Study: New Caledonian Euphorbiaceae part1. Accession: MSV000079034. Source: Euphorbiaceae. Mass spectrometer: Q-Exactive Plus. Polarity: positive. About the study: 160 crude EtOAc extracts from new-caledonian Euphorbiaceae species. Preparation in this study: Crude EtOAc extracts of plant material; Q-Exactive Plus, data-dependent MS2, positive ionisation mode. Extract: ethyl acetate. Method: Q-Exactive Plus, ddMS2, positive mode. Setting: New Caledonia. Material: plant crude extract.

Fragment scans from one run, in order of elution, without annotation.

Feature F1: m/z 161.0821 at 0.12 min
(50.0146, 37); (54.0345, 145); (67.0294, 42); (68.0501, 384); (69.0454, 82); (79.0296, 138); (92.0497, 68); (93.0451, 638); (95.0608, 210); (96.0447, 221); (107.0607, 54); (108.0560, 68); (111.0558, 77); (119.0606, 212); (120.0558, 862); (121.0639, 282); (134.0714, 203); (161.0822, 999)

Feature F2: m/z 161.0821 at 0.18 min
(54.0346, 131); (66.0341, 27); (67.0299, 67); (68.0501, 338); (69.0454, 72); (79.0297, 135); (92.0499, 118); (93.0452, 630); (95.0609, 158); (96.0448, 240); (107.0606, 43); (111.0553, 54); (119.0605, 184); (120.0559, 820); (121.0640, 221); (134.0715, 177); (141.1409, 28); (161.0824, 999)

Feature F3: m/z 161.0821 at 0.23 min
(52.0189, 27); (54.0345, 131); (57.0453, 33); (67.0295, 34); (68.0501, 357); (69.0452, 96); (79.0295, 160); (92.0499, 111); (93.0451, 821); (94.0531, 49); (95.0608, 223); (96.0449, 253); (105.0445, 32); (107.0607, 49); (108.0557, 35); (111.0554, 56); (119.0604, 216); (120.0557, 739); (121.0637, 296); (134.0712, 216); (161.0820, 999)

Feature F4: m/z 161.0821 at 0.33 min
(54.0344, 133); (67.0295, 60); (67.9970, 32); (68.0501, 426); (69.0453, 63); (75.0395, 33); (79.0295, 63); (92.0498, 144); (93.0453, 659); (95.0606, 153); (96.0447, 222); (111.0558, 73); (119.0606, 156); (120.0557, 805); (121.0637, 257); (134.0714, 162); (136.8660, 38); (161.0822, 999)

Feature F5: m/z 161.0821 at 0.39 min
(54.0345, 102); (57.0453, 52); (66.0344, 47); (68.0502, 379); (69.0454, 57); (79.0296, 164); (92.0500, 56); (93.0451, 700); (95.0606, 188); (96.0446, 335); (105.0704, 50); (107.0604, 76); (111.0558, 55); (119.0603, 247); (120.0557, 974); (121.0637, 305); (134.0712, 273); (161.0825, 999)

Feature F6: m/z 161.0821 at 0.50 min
(54.0344, 122); (63.9387, 60); (63.9413, 153); (63.9443, 140); (63.9474, 36); (68.0500, 370); (69.0452, 46); (79.0296, 174); (92.0500, 41); (93.0452, 765); (94.0402, 41); (94.0529, 64); (95.0606, 220); (96.0447, 169); (107.0608, 33); (108.0557, 35); (110.0599, 44); (119.0606, 213); (120.0558, 936); (121.0637, 324); (134.0711, 201); (161.0821, 999)

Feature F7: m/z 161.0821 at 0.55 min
(54.0344, 113); (66.9594, 26); (67.0296, 58); (68.0500, 343); (69.0452, 32); (79.0298, 52); (92.0498, 60); (93.0451, 639); (95.0606, 126); (96.0448, 215); (107.0608, 49); (108.0559, 49); (111.0553, 68); (119.0603, 147); (120.0557, 798); (121.0637, 250); (134.0711, 195); (135.0672, 27); (161.0822, 999)

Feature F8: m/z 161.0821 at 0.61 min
(54.0345, 143); (56.0335, 26); (68.0501, 315); (69.0455, 54); (79.0296, 150); (92.0499, 55); (93.0451, 684); (94.0402, 33); (94.0531, 27); (95.0606, 192); (96.0448, 249); (107.0606, 33); (111.0555, 131); (119.0605, 240); (120.0558, 774); (121.0638, 295); (134.0709, 186); (144.0556, 27); (161.0821, 999)

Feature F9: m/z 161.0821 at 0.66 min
(54.0345, 136); (64.0582, 101); (64.0619, 277); (67.0297, 36); (68.0501, 326); (79.0295, 113); (92.0499, 115); (93.0452, 685); (94.0404, 49); (94.0529, 36); (95.0608, 149); (96.0449, 272); (107.0609, 57); (111.0556, 38); (119.0604, 165); (120.0558, 790); (121.0638, 253); (134.0713, 240); (161.0822, 999)

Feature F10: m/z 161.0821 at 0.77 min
(54.0003, 57); (54.0345, 87); (68.0500, 334); (69.0453, 52); (77.0040, 48); (79.0296, 53); (92.0502, 64); (93.0451, 791); (95.0608, 244); (96.0448, 256); (104.9087, 49); (111.0557, 62); (119.0605, 110); (120.0558, 717); (121.0635, 267); (134.0712, 217); (161.0822, 999)

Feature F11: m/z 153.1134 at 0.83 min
(70.9424, 64); (71.9299, 710); (71.9407, 95); (72.9377, 366); (79.0217, 35); (89.9400, 42); (90.9481, 88); (101.0136, 34); (107.9503, 19); (109.0111, 63); (110.0464, 25); (111.0304, 18); (111.9685, 121); (112.0873, 20); (112.9561, 92); (112.9670, 87); (113.9637, 32); (123.0084, 94); (129.9790, 24); (130.9664, 999); (148.9769, 940); (153.1129, 27)

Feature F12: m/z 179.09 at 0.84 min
(56.9427, 20); (61.0113, 100); (71.9299, 13); (72.9376, 50); (79.0217, 122); (89.9403, 32); (90.9481, 25); (102.9303, 15); (118.9252, 12); (120.9406, 24); (134.9561, 999); (135.9569, 21); (150.9510, 395); (151.9531, 10); (152.9666, 150); (155.9548, 14); (168.9616, 36)

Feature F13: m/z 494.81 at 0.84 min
(61.0112, 226); (79.0215, 55); (134.9559, 48); (150.9510, 999); (164.9663, 54); (168.9617, 346); (178.9457, 64); (182.9763, 111); (187.0759, 114); (192.9614, 511); (196.9563, 65); (215.0702, 44); (232.9911, 50); (235.0054, 162); (244.9901, 50); (247.0053, 60); (263.0023, 51); (272.9874, 60); (290.9955, 43); (305.0129, 41); (351.0514, 180); (381.0628, 50)

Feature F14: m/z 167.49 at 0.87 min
(61.0113, 200); (62.0191, 88); (62.9906, 175); (71.9299, 102); (72.9376, 102); (78.0139, 307); (79.0217, 574); (89.9404, 61); (90.9481, 141); (102.9480, 40); (114.9864, 102); (115.9842, 83); (116.9094, 189); (117.9597, 57); (123.9915, 77); (124.9895, 73); (134.9198, 999); (134.9560, 143); (150.9510, 177); (152.9303, 258); (152.9661, 46); (157.0108, 172)

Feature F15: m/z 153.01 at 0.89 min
(61.0106, 236); (62.0139, 56); (63.0064, 220); (70.9417, 75); (71.9292, 90); (72.9377, 167); (79.0218, 540); (90.9481, 89); (101.0137, 406); (109.0111, 677); (111.9686, 145); (114.0031, 97); (118.0163, 131); (122.9421, 198); (123.0084, 999); (130.9664, 77); (134.9562, 80); (137.9285, 122); (139.0004, 63); (141.0161, 161); (148.9770, 120); (150.9510, 151)

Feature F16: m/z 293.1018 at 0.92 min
(61.0112, 227); (95.0494, 158); (135.0804, 93); (142.0780, 99); (145.0650, 89); (145.1009, 315); (149.0960, 229); (150.9509, 225); (155.0855, 100); (157.1016, 174); (159.0807, 203); (161.0961, 172); (163.0753, 999); (165.0907, 157); (173.0959, 371); (177.0912, 175); (183.0794, 82); (185.0960, 82); (189.0553, 90); (201.0909, 421); (208.0728, 102); (229.0857, 95)

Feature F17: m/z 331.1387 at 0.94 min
(95.0495, 582); (97.0652, 500); (123.0441, 999); (125.0598, 379); (127.0753, 568); (135.0440, 139); (135.0803, 282); (141.0543, 250); (149.0961, 233); (151.0388, 511); (153.0547, 477); (171.0648, 261); (175.1112, 135); (177.0908, 318); (185.0960, 405); (187.0603, 692); (203.1066, 243); (207.1007, 245); (213.0905, 357); (219.1025, 134); (231.1018, 387); (277.1069, 140)

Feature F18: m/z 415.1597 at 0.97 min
(95.0494, 443); (97.0651, 526); (109.0650, 483); (111.0442, 416); (123.0441, 261); (125.0598, 420); (135.0806, 379); (137.0596, 426); (151.0752, 865); (153.0543, 269); (165.0543, 263); (169.0859, 764); (177.0911, 350); (179.0703, 592); (183.0651, 251); (187.0753, 710); (197.0807, 358); (201.0912, 522); (207.1012, 453); (209.0803, 302); (225.0753, 999); (333.1324, 276)

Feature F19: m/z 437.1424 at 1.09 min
(64.0899, 562); (64.0935, 171); (79.9480, 58); (99.1175, 49); (149.0231, 124); (437.1420, 999)

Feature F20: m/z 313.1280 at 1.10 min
(95.0494, 157); (137.0597, 358); (147.0804, 145); (149.0961, 217); (157.1011, 163); (159.1164, 152); (161.0958, 381); (163.0750, 153); (165.0909, 999); (167.1066, 139); (175.1116, 248); (185.0966, 218); (191.0705, 289); (203.1069, 433); (209.0812, 149); (210.0885, 311); (211.0966, 224); (213.0912, 154); (231.1007, 313); (249.1121, 154); (277.1068, 165); (295.1174, 181)

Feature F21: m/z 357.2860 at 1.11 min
(69.0702, 23); (96.0811, 165); (97.0653, 13); (113.1076, 52); (114.0915, 989); (115.0756, 11); (115.0948, 20); (131.1179, 322); (209.1647, 239); (210.1489, 17); (210.1684, 13); (226.1910, 87); (227.1752, 999); (228.1588, 21); (228.1789, 45); (244.2017, 573); (245.2056, 27); (322.2488, 123); (339.2751, 131); (340.2590, 324); (341.2640, 28); (357.2858, 463)

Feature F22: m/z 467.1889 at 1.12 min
(74.9226, 16); (153.0182, 456); (154.0209, 21); (263.0196, 17); (449.1774, 29); (467.1889, 999)

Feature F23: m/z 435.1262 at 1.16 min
(64.0762, 411); (64.0799, 87); (125.9089, 38); (149.0242, 40); (304.2025, 39); (317.0999, 169); (347.1131, 37); (373.1250, 178); (389.1224, 55); (417.1158, 592); (435.1253, 999)

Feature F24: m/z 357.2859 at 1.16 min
(61.0112, 16); (64.0900, 122); (69.0704, 15); (96.0810, 148); (97.0651, 14); (113.1075, 52); (114.0915, 900); (115.0949, 17); (131.1179, 374); (209.1646, 238); (226.1914, 68); (227.1752, 999); (228.1794, 38); (235.0581, 16); (244.2017, 611); (245.2057, 34); (253.0695, 22); (322.2489, 128); (339.2758, 122); (340.2592, 323); (341.2630, 20); (357.2860, 533)

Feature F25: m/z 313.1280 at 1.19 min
(64.0432, 582); (109.0652, 338); (113.0599, 367); (123.0444, 390); (125.0598, 360); (147.1169, 388); (149.0965, 392); (151.0390, 797); (157.1007, 420); (159.1165, 473); (161.0598, 391); (161.0960, 458); (163.1117, 431); (175.1119, 854); (185.0962, 490); (187.1115, 478); (203.1063, 999); (213.0913, 400); (219.1012, 428); (231.1014, 798); (249.1125, 420); (277.1068, 343)

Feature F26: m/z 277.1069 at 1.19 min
(95.0495, 370); (97.0650, 426); (105.0702, 467); (109.0649, 359); (119.0854, 356); (123.0442, 516); (133.0651, 333); (133.1013, 343); (147.0802, 448); (157.1009, 781); (159.1165, 463); (161.0596, 491); (161.0960, 575); (175.1113, 862); (185.0957, 794); (187.1110, 339); (189.0542, 445); (189.0914, 514); (203.1065, 865); (213.0907, 606); (231.1011, 999); (277.1066, 410)

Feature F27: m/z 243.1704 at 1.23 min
(67.0548, 32); (84.9601, 20); (85.0652, 294); (95.0495, 12); (96.0812, 20); (102.0913, 16); (113.0599, 204); (114.0915, 999); (115.0947, 41); (131.1179, 115); (140.0468, 33); (155.0702, 18); (180.9843, 11); (181.0495, 31); (197.0963, 10); (208.1331, 24); (243.1707, 14)

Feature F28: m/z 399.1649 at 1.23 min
(69.0704, 228); (95.0495, 444); (97.0650, 400); (109.0650, 303); (111.0442, 160); (123.0441, 248); (125.0596, 168); (135.0804, 501); (149.0959, 225); (163.0752, 376); (175.0754, 177); (187.0751, 999); (191.0701, 587); (193.0856, 305); (207.1012, 375); (209.0805, 442); (238.0832, 186); (239.0900, 387); (271.1325, 154); (299.1279, 174); (317.1378, 147); (363.1437, 174)

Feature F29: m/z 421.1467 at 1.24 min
(377.1204, 354); (378.1245, 27); (403.1367, 27); (421.1468, 999)

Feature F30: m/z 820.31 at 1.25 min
(377.1211, 101); (378.1251, 25); (421.1466, 999); (422.1498, 326); (423.1514, 32)

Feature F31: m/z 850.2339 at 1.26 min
(163.0751, 162); (215.1065, 999); (216.1105, 103); (251.0000, 59); (277.1431, 198); (284.0489, 111); (287.0366, 63); (288.0444, 89); (300.0443, 211); (301.0497, 94); (302.0590, 66); (306.0547, 64); (318.0557, 93); (328.0391, 140); (329.0475, 125); (346.0495, 272); (347.0565, 204); (381.0639, 83); (409.0567, 59); (427.0679, 160); (471.0930, 95); (512.0959, 101)

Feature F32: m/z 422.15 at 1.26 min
(64.0592, 62); (64.0628, 17); (377.1206, 641); (378.1228, 220); (379.1272, 13); (403.1361, 43); (404.1371, 11); (422.1495, 999)

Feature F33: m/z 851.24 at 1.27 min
(163.0753, 203); (215.1067, 999); (216.1098, 226); (251.0003, 78); (277.1435, 211); (284.0496, 85); (300.0446, 186); (301.0508, 160); (302.0586, 91); (328.0390, 166); (329.0461, 190); (346.0493, 277); (347.0548, 252); (348.0622, 88); (381.0638, 150); (409.0557, 131); (421.1460, 85); (427.0690, 300); (445.0779, 96); (453.2090, 211); (471.0933, 83); (512.0955, 88)

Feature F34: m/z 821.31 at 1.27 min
(63.9462, 28); (63.9500, 11); (333.0907, 10); (377.1206, 82); (378.1241, 58); (379.1273, 14); (421.1468, 948); (422.1502, 999); (423.1526, 277); (424.1555, 19)

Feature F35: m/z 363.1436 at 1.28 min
(69.0341, 58); (69.0705, 97); (95.0494, 102); (97.0653, 102); (123.0442, 161); (128.0621, 162); (131.0856, 75); (138.0673, 109); (143.0855, 213); (147.0800, 99); (149.0960, 280); (159.0803, 130); (161.0956, 99); (175.0753, 73); (177.0909, 88); (187.0752, 999); (188.0791, 62); (206.0937, 116); (207.1010, 123); (238.0830, 78); (239.0911, 62); (299.1269, 64)

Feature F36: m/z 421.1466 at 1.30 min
(64.0670, 63); (377.1209, 218); (378.1239, 24); (403.1354, 8); (421.1466, 999)

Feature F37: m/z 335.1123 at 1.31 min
(95.0496, 408); (145.0647, 315); (159.0803, 302); (161.0594, 345); (165.0547, 341); (166.0773, 329); (171.0437, 321); (173.0599, 450); (173.0960, 312); (177.0547, 674); (181.1011, 402); (185.0959, 300); (197.0959, 737); (199.1116, 393); (201.0547, 999); (209.0962, 392); (217.0492, 310); (225.0911, 932); (227.1069, 331); (243.1018, 468); (253.0857, 479); (271.0964, 390)

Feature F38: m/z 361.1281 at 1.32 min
(64.0719, 720); (69.0341, 645); (83.0495, 562); (95.0494, 714); (123.0444, 555); (135.0438, 679); (135.0804, 936); (147.0804, 661); (159.0803, 864); (163.0752, 999); (175.0755, 968); (185.0965, 588); (187.0752, 696); (191.0703, 713); (201.0905, 758); (223.1114, 658); (227.1069, 548); (229.0866, 593); (241.1217, 859); (251.1067, 741); (269.1172, 984); (297.1121, 590)

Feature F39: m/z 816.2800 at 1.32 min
(375.1428, 15); (419.1311, 999); (420.1345, 339); (421.1456, 115)

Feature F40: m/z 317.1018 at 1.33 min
(69.0341, 77); (95.0494, 69); (105.0701, 105); (117.0701, 117); (121.0648, 67); (130.0779, 116); (143.0854, 67); (145.0645, 72); (145.1011, 120); (157.1014, 71); (158.0725, 99); (161.0963, 75); (169.1008, 67); (173.0960, 999); (185.0961, 101); (197.0960, 117); (199.1117, 93); (209.0960, 75); (225.0912, 138); (227.1066, 87); (243.1020, 67); (253.0857, 86)

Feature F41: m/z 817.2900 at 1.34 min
(297.0691, 12); (315.0807, 16); (359.0674, 13); (375.1406, 27); (377.1200, 14); (389.1187, 11); (419.1311, 999); (420.1346, 699); (421.1452, 704); (421.2046, 15); (422.1492, 59)

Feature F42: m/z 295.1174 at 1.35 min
(63.8977, 557); (79.0219, 360); (109.0651, 510); (123.0441, 399); (125.0598, 355); (137.0597, 573); (149.0961, 590); (157.1014, 333); (159.1168, 320); (161.0959, 308); (165.0909, 310); (175.1118, 817); (185.0961, 570); (187.1115, 378); (189.0911, 315); (191.1062, 317); (203.1065, 999); (213.0911, 360); (231.1014, 894); (234.9883, 383); (259.0972, 309); (295.1175, 771)

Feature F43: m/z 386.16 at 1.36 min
(70.0657, 999); (71.0691, 16); (123.0440, 74); (147.0436, 34); (165.0546, 63); (177.0545, 556); (178.0581, 16); (234.1128, 32); (329.1017, 79)

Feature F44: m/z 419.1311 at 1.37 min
(64.1320, 415); (64.1357, 132); (79.3768, 32); (298.9713, 37); (308.8836, 34); (314.4438, 38); (419.1313, 999)

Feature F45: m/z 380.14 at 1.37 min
(69.0341, 641); (83.0497, 596); (95.0495, 826); (111.0442, 573); (123.0441, 403); (125.0596, 433); (135.0439, 385); (135.0804, 885); (137.0595, 516); (147.0806, 467); (153.0549, 454); (159.0804, 576); (161.0956, 430); (163.0751, 999); (173.0964, 396); (175.0756, 667); (185.0962, 399); (191.0701, 661); (199.1113, 399); (201.0908, 579); (203.0702, 626); (241.1223, 523)

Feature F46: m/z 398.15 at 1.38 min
(69.0339, 474); (83.0496, 512); (95.0494, 935); (97.0652, 573); (109.0652, 670); (111.0441, 999); (123.0442, 429); (125.0598, 443); (135.0804, 858); (137.0596, 434); (147.0800, 495); (149.0956, 481); (159.0802, 591); (163.0386, 535); (163.0751, 965); (165.0909, 460); (173.0961, 493); (175.0751, 610); (187.0751, 982); (191.0701, 758); (197.0959, 412); (225.0910, 411)

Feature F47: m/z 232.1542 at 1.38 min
(55.0549, 65); (69.0705, 44); (83.0496, 24); (96.0812, 41); (97.0650, 21); (101.0600, 50); (105.0702, 29); (114.0915, 999); (115.0755, 42); (115.0950, 34); (119.0856, 12); (131.0858, 20); (132.1018, 177); (145.1011, 38); (147.0802, 23); (157.1009, 22); (159.1167, 20); (173.0959, 21); (175.1120, 12); (187.1115, 34); (214.1436, 290); (215.1441, 34)

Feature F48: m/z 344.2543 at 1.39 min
(55.0549, 16); (69.0704, 17); (83.0497, 11); (89.0600, 30); (96.0812, 59); (101.0599, 16); (114.0915, 999); (115.0949, 21); (131.1179, 187); (133.0859, 13); (195.1494, 18); (214.1438, 39); (226.1910, 18); (227.1752, 325); (228.1593, 113); (228.1799, 13); (244.2017, 125); (309.2171, 11); (326.2434, 140); (327.2266, 121)

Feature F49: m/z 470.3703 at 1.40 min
(96.0811, 233); (113.1075, 83); (114.0915, 999); (131.1179, 210); (209.1647, 471); (210.1486, 37); (226.1911, 206); (227.1752, 904); (228.1593, 132); (228.1792, 48); (244.2017, 485); (322.2487, 356); (339.2753, 135); (340.2589, 401); (341.2601, 40); (357.2856, 526); (358.2889, 56); (435.3328, 52); (452.3595, 203); (453.3439, 243); (454.3464, 36); (470.3700, 498)

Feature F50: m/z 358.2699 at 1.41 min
(69.0705, 30); (96.0811, 105); (113.1077, 32); (114.0915, 999); (115.0755, 24); (115.0949, 27); (131.1182, 36); (132.1020, 123); (209.1649, 122); (226.1915, 20); (227.1753, 390); (228.1593, 663); (229.1628, 39); (244.2025, 25); (245.1859, 315); (322.2480, 48); (340.2592, 127); (341.2429, 163); (358.2696, 166)

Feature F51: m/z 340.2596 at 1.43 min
(55.0548, 18); (69.0705, 156); (79.0548, 16); (96.0811, 760); (97.0651, 55); (113.1075, 297); (114.0915, 999); (115.0757, 56); (115.0950, 41); (131.1179, 18); (139.0750, 20); (207.1019, 19); (209.1647, 964); (210.1679, 51); (217.0865, 19); (226.1909, 132); (227.1753, 476); (227.1975, 18); (228.1602, 95); (228.1788, 19); (322.2491, 251); (340.2567, 520)

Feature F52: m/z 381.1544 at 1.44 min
(64.0549, 130); (109.0649, 46); (113.0599, 41); (147.0805, 47); (155.0700, 51); (163.0753, 51); (175.0756, 43); (191.0700, 56); (205.0856, 53); (213.0910, 51); (229.0859, 68); (231.1016, 42); (233.0804, 56); (253.1214, 51); (255.1376, 53); (266.1837, 52); (271.1334, 73); (287.0888, 999); (288.0924, 91); (299.1287, 71); (319.1149, 347); (337.1260, 56)

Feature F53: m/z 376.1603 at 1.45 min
(109.0651, 216); (137.0597, 288); (145.0496, 889); (149.0960, 138); (151.1119, 129); (155.0703, 657); (161.0963, 108); (163.0753, 129); (165.0547, 159); (175.0754, 167); (179.1068, 125); (181.1224, 109); (189.0912, 216); (191.1065, 131); (193.0858, 129); (207.1017, 415); (217.0859, 252); (221.1174, 107); (235.0965, 238); (249.1123, 144); (263.0912, 267); (295.1176, 999)

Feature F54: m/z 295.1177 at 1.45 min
(119.0858, 76); (121.0649, 103); (135.0804, 121); (139.0754, 396); (145.1012, 91); (147.0805, 102); (151.1117, 816); (161.0959, 137); (163.0755, 110); (165.0546, 999); (165.0910, 110); (173.0965, 84); (175.0755, 91); (175.1118, 136); (179.0706, 95); (179.1066, 212); (181.1223, 181); (189.0911, 234); (203.1066, 124); (207.1016, 720); (221.1172, 194); (295.1174, 260)

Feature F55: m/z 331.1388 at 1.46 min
(109.0650, 518); (137.0599, 385); (139.0754, 216); (145.0494, 999); (145.1012, 191); (147.0803, 303); (149.0598, 215); (149.0961, 248); (151.1115, 285); (155.0704, 423); (161.0963, 196); (163.0753, 178); (165.0549, 367); (165.0913, 222); (175.0753, 409); (179.1064, 243); (180.1144, 213); (189.0908, 378); (193.0853, 252); (207.1014, 552); (217.0856, 322); (295.1169, 240)

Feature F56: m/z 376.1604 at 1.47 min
(109.0651, 250); (137.0597, 305); (145.0495, 999); (149.0962, 132); (151.1117, 163); (155.0703, 669); (161.0959, 117); (163.0754, 134); (165.0548, 165); (175.0753, 182); (179.1067, 133); (181.1223, 120); (189.0909, 218); (193.0861, 144); (207.1016, 404); (217.0858, 272); (221.1169, 118); (235.0963, 190); (249.1126, 122); (263.0914, 245); (295.1176, 962); (296.1211, 297)

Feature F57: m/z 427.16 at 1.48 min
(59.0499, 420); (69.0342, 309); (83.0496, 378); (111.0443, 999); (125.0596, 304); (149.0598, 363); (173.0597, 457); (175.0755, 345); (179.0704, 379); (185.0962, 306); (187.0750, 268); (189.0547, 263); (191.0701, 312); (201.0909, 764); (203.1068, 259); (205.0856, 343); (207.0653, 366); (213.0906, 379); (217.0857, 320); (229.0860, 687); (231.1015, 319); (257.0806, 327)

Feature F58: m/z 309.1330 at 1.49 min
(55.0549, 193); (69.0340, 340); (81.0703, 400); (83.0496, 298); (85.0653, 211); (97.0651, 216); (109.0650, 476); (111.0443, 694); (125.0595, 318); (129.0544, 296); (135.0437, 341); (137.0597, 409); (139.0752, 789); (151.0752, 882); (153.0545, 637); (163.0753, 348); (171.0649, 515); (179.0701, 999); (181.0854, 355); (191.0697, 791); (291.1226, 246); (309.1332, 385)

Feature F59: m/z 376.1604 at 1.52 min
(69.0340, 588); (83.0496, 436); (109.0653, 327); (111.0442, 625); (113.0234, 341); (137.0597, 356); (145.0492, 740); (145.1010, 189); (155.0704, 631); (165.0546, 202); (173.0959, 212); (175.0752, 336); (189.0906, 285); (201.0911, 233); (203.0695, 273); (207.1013, 352); (217.0859, 353); (239.1058, 175); (241.1214, 176); (263.0901, 251); (295.1178, 999); (331.1164, 190)

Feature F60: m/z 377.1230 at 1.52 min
(69.0340, 999); (83.0496, 778); (95.0131, 227); (109.0650, 235); (111.0442, 818); (113.0235, 562); (135.0804, 197); (137.0596, 230); (145.0492, 214); (145.1011, 193); (147.0801, 213); (151.0751, 232); (161.0598, 207); (163.0750, 234); (173.0959, 263); (175.0754, 335); (201.0909, 294); (203.0699, 327); (213.1268, 241); (239.1063, 230); (241.1223, 230); (331.1168, 311)

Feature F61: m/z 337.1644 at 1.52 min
(64.0023, 314); (69.0705, 260); (83.0496, 321); (97.0651, 320); (109.0650, 260); (111.0444, 331); (121.0650, 293); (147.0803, 278); (149.0596, 259); (159.0805, 279); (163.1116, 629); (175.0754, 327); (177.0910, 400); (187.1118, 318); (189.0907, 272); (205.1225, 263); (221.0808, 999); (231.1374, 248); (233.1175, 249); (235.0962, 234); (273.1476, 330); (319.1536, 286)

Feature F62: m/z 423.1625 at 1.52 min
(63.9418, 101); (149.0976, 8); (285.1442, 8); (379.1367, 156); (380.1728, 62); (381.8627, 7); (405.1514, 46); (410.4651, 8); (423.1620, 999)

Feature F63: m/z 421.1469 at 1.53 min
(64.0688, 232); (359.1536, 20); (377.1204, 18); (421.1472, 999)
